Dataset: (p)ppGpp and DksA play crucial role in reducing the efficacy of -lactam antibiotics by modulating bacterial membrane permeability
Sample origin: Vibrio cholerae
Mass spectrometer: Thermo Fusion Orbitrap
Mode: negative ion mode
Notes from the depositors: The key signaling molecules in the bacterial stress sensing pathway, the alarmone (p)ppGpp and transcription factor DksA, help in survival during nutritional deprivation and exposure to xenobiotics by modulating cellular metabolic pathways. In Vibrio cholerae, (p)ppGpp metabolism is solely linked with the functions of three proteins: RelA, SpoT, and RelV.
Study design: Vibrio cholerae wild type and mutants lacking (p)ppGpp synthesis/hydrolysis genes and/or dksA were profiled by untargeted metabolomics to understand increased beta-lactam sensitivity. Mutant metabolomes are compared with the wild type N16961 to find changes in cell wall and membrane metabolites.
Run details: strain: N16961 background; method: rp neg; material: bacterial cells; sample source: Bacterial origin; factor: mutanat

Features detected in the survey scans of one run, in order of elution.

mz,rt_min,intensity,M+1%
136.8627,7.10,5.4e3,-
435.9061,7.10,3.6e3,-
524.8490,7.10,3.3e3,-
166.9243,7.13,1.1e4,-
382.5506,7.13,2.9e3,-
168.9893,7.16,2.8e4,-
589.8424,7.16,4.4e3,-
233.8611,7.16,4.0e3,-
146.0457,7.16,4.0e3,-
100.0038,7.16,3.9e3,-
144.9432,7.16,3.8e3,-
151.0399,7.16,3.3e3,-
307.8961,7.16,3.1e3,-
207.0122,7.19,2.5e4,-
248.8872,7.19,3.9e3,-
709.8609,7.22,7.4e3,-
238.9371,7.22,5.5e3,-
237.0356,7.22,4.3e3,-
172.0979,7.25,1.0e4,-
215.0925,7.25,5.8e3,-
155.0712,7.25,4.8e3,-
595.8595,7.25,4.3e3,-
131.0712,7.28,2.1e4,-
277.1559,7.28,1.4e4,-
276.9240,7.28,6.0e3,-
578.8692,7.28,5.9e3,-
349.9123,7.28,5.5e3,-
665.8427,7.28,5.0e3,-
127.0011,7.28,4.0e3,-
226.9092,7.28,3.9e3,-
420.8999,7.28,3.4e3,-
198.9316,7.28,3.4e3,-
146.9828,7.31,6.8e3,-
656.8856,7.31,4.2e3,-
387.8766,7.31,4.1e3,-
449.8559,7.31,3.6e3,-
299.9240,7.31,2.7e3,-
170.8332,7.34,2.3e4,-
378.1673,7.34,1.4e4,-
147.9628,7.34,1.2e4,-
167.0349,7.34,8.9e3,-
187.0612,7.34,6.4e3,-
195.8552,7.34,4.9e3,-
172.8320,7.34,4.8e3,-
389.8922,7.34,3.1e3,-
148.9701,7.37,2.3e4,-
90.9928,7.37,2.2e4,-
204.9567,7.37,1.1e4,-
758.8924,7.37,1.0e4,-
272.9122,7.37,5.0e3,-
146.9439,7.37,4.9e3,-
396.9213,7.37,3.9e3,-
112.9707,7.37,3.8e3,-
456.8616,7.40,6.0e3,-
480.8864,7.40,5.9e3,-
126.9791,7.40,5.8e3,-
200.9979,7.40,5.8e3,-
227.9668,7.40,5.3e3,-
182.8966,7.40,4.8e3,-
174.8286,7.40,4.1e3,-
277.8770,7.40,4.1e3,-
112.0232,7.40,3.4e3,-
168.9915,7.40,3.1e3,-
91.0142,7.43,1.4e4,-
328.2244,7.43,1.2e4,-
343.8938,7.43,7.8e3,-
222.9836,7.43,5.1e3,-
236.9266,7.43,3.3e3,-
152.9967,7.43,3.0e3,-
186.1135,7.46,2.2e4,-
712.8422,7.46,1.4e4,-
231.9436,7.46,1.2e4,-
205.0294,7.46,5.1e3,-
169.0869,7.46,4.7e3,-
424.9116,7.46,4.1e3,-
164.0352,7.46,2.9e3,-
204.9246,7.49,6.1e3,-
91.2346,7.49,5.2e3,-
173.1182,7.49,4.8e3,-
392.8683,7.49,4.7e3,-
461.8815,7.49,4.5e3,-
227.9983,7.49,3.9e3,-
234.9836,7.49,3.7e3,-
271.9294,7.49,3.3e3,-
90.9954,7.52,1.2e4,-
264.9346,7.52,8.2e3,-
231.8713,7.52,4.8e3,-
174.8287,7.52,4.7e3,-
114.0195,7.52,3.9e3,-
413.8814,7.52,2.9e3,-
172.9579,7.55,7.0e3,-
470.3352,7.55,5.7e3,-
644.8516,7.55,5.3e3,-
401.8525,7.55,5.2e3,-
667.8587,7.58,5.7e3,-
176.9602,7.58,4.2e3,-
379.9220,7.58,3.9e3,-
673.8753,7.58,3.4e3,-
324.8807,7.58,3.3e3,-
306.9243,7.58,3.3e3,-
179.0349,7.61,1.0e4,-
576.8636,7.61,7.5e3,-
207.0049,7.61,6.2e3,-
243.8995,7.61,3.9e3,-
203.9368,7.61,3.9e3,-
358.1986,7.64,1.0e4,-
476.8745,7.64,7.1e3,-
646.8568,7.64,3.8e3,-
115.0147,7.64,3.2e3,-
188.9980,7.67,1.1e4,-
201.1132,7.67,4.9e3,-
640.8401,7.67,4.2e3,-
175.9594,7.69,1.2e4,-
92.0076,7.69,1.1e4,-
285.0006,7.69,9.6e3,-
289.8856,7.69,4.6e3,-
237.0357,7.69,3.8e3,-
486.9034,7.72,1.0e4,-
233.0020,7.72,1.0e4,-
264.9917,7.72,8.2e3,-
192.9933,7.72,5.5e3,-
485.8871,7.72,4.9e3,-
283.0212,7.72,4.2e3,-
367.9067,7.75,8.8e3,-
260.0046,7.75,5.7e3,-
398.8867,7.75,3.5e3,-
219.0306,7.78,1.5e4,-
245.9844,7.78,7.0e3,-
90.7730,7.78,6.7e3,-
200.9977,7.78,4.7e3,-
230.9000,7.78,4.5e3,-
487.3059,7.81,2.9e4,-
138.0195,7.81,2.2e4,-
157.0869,7.81,1.1e4,-
199.0435,7.81,1.0e4,-
275.0159,7.81,3.4e3,-
184.9159,7.81,3.4e3,-
661.7878,7.84,3.2e4,-
196.9843,7.84,1.1e4,-
191.0137,7.84,1.0e4,-
548.8738,7.84,5.9e3,-
229.0105,7.84,4.6e3,-
218.9344,7.84,4.2e3,-
209.0667,7.84,4.1e3,-
402.9848,7.84,4.0e3,-
91.0144,7.87,1.4e4,-
342.2400,7.87,9.8e3,-
315.8777,7.87,5.0e3,-
254.9392,7.87,4.8e3,-
199.0000,7.90,1.5e4,-
628.3680,7.90,1.4e4,-
228.9941,7.90,1.4e4,-
127.0763,7.90,8.2e3,-
146.9439,7.90,5.0e3,-
290.9711,7.90,4.7e3,-
103.9763,7.90,4.3e3,-
90.9953,7.93,1.0e4,-
168.0301,7.93,1.0e4,-
332.9221,7.93,8.1e3,-
267.0099,7.93,6.4e3,-
325.9883,7.93,6.0e3,-
186.9824,7.93,4.7e3,-
274.0204,7.93,4.6e3,-
432.8656,7.93,4.4e3,-
119.9073,7.93,3.9e3,-
242.9898,7.96,8.8e3,-
317.9515,7.96,6.5e3,-
198.9316,7.96,4.7e3,-
372.9944,7.96,4.6e3,-
193.0354,7.96,3.8e3,-
269.1033,7.99,2.6e4,-
317.0069,7.99,1.3e4,-
162.9987,7.99,1.1e4,-
412.8990,7.99,9.2e3,-
343.9789,7.99,6.4e3,-
252.9906,7.99,4.0e3,-
200.9196,7.99,3.9e3,-
211.0000,8.02,2.4e4,-
292.0064,8.02,1.2e4,-
193.0093,8.02,1.0e4,-
221.0043,8.05,1.3e4,-
334.9976,8.05,1.3e4,-
143.0712,8.05,1.2e4,-
223.0200,8.08,1.9e4,-
152.9968,8.08,1.7e4,-
230.9877,8.08,1.5e4,-
216.9930,8.08,1.5e4,-
289.0120,8.08,1.0e4,-
159.0073,8.08,9.4e3,-
236.9993,8.08,8.0e3,-
468.8969,8.08,6.5e3,-
479.8691,8.08,6.4e3,-
589.8425,8.08,5.6e3,-
548.2001,8.11,2.3e4,-
286.9962,8.11,2.2e4,-
153.0556,8.11,1.5e4,-
304.9141,8.11,1.0e4,-
269.0056,8.11,9.9e3,-
173.0031,8.11,8.9e3,-
205.0294,8.11,7.4e3,-
